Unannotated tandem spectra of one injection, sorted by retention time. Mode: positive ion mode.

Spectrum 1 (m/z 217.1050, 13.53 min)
strong (>30%): 217.1044
medium (5-30%): 90.0219 111.0440 155.0697 173.0802

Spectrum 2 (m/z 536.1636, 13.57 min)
strong (>30%): 149.0446 281.0501 299.0607
medium (5-30%): 73.0473 167.0549 239.0950 300.0593 344.9753 359.0257 415.0362

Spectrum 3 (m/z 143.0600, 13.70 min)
strong (>30%): 69.0453 143.0632
medium (5-30%): 75.0265 97.1013

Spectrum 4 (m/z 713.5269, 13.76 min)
strong (>30%): 328.2664 338.3411 346.2751 368.2578
medium (5-30%): 113.9362 148.8150 339.3468 369.2626 427.0210 606.2319

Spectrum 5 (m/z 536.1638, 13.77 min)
strong (>30%): 149.0446 281.0507 299.0609
medium (5-30%): 73.0473 167.0555 239.0944 300.0612 344.9746
weak (<5%): 221.0842 223.0625

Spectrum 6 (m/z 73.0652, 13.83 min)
strong (>30%): 73.0650
medium (5-30%): 55.8429 56.4611 58.0653 63.9979 65.0641

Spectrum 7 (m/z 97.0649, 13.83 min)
strong (>30%): 56.0500 97.0654
medium (5-30%): 79.9246

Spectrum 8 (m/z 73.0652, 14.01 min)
strong (>30%): 73.0653
medium (5-30%): 50.6370 53.8205 57.0287

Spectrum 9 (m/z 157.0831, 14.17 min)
strong (>30%): 115.9640
medium (5-30%): 74.9380 133.9743 157.0832
weak (<5%): 92.9483

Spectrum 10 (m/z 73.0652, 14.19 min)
strong (>30%): 73.0654
medium (5-30%): 50.0533 52.6115 53.9018 65.3314

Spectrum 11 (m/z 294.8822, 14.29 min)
strong (>30%): 157.0491
medium (5-30%): 115.0391 129.0179 133.0494 140.0374 158.0525 225.8900 248.8778 253.8819 276.8727

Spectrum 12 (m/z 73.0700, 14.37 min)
strong (>30%): 55.0549 64.7716

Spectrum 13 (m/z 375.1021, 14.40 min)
strong (>30%): 113.9636
medium (5-30%): 131.9741 193.9208 211.9304 231.1032 236.8775 249.1141 253.8786 288.8393 306.9562

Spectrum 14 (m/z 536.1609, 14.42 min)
strong (>30%): 149.0444 281.0486 299.0608
medium (5-30%): 73.0473 167.0558 223.0633 281.0227 291.6829 300.0601 344.9749

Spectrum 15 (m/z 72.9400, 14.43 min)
strong (>30%): 59.3849 63.4521

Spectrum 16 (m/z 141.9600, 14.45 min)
strong (>30%): 113.9637
medium (5-30%): 56.9428 72.9377 84.9391 100.9570 118.9672

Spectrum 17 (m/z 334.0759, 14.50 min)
strong (>30%): 201.8641 234.8987 264.9098 270.8686 288.8390
medium (5-30%): 206.8679 208.8663 208.8841 219.8754 252.9081

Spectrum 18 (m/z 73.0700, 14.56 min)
strong (>30%): 50.6364 55.9901 66.0494

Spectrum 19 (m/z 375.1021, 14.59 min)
strong (>30%): 113.9638
medium (5-30%): 89.0603 131.9743 193.9207 201.8643 211.9314 231.1051 236.8787 249.1145 288.8400

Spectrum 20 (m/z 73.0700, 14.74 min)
strong (>30%): 53.2628 54.9108 55.0549 56.0501 60.2637 67.4157 69.7301

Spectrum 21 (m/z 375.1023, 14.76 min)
strong (>30%): 113.9637 288.8397
medium (5-30%): 131.9741 193.9202 211.9316 231.1040 249.1147 253.8806 306.8495 306.9557

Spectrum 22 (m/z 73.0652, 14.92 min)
strong (>30%): 73.0653
medium (5-30%): 51.2835 52.2614 55.0549 56.0502 69.0988

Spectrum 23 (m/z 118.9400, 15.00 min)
strong (>30%): 91.0545
medium (5-30%): 72.9376 90.9479 118.9428

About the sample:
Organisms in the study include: Bacteria, Fungi
MS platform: Q Exactive Plus
Setting: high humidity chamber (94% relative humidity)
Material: building material coupon swab
Project: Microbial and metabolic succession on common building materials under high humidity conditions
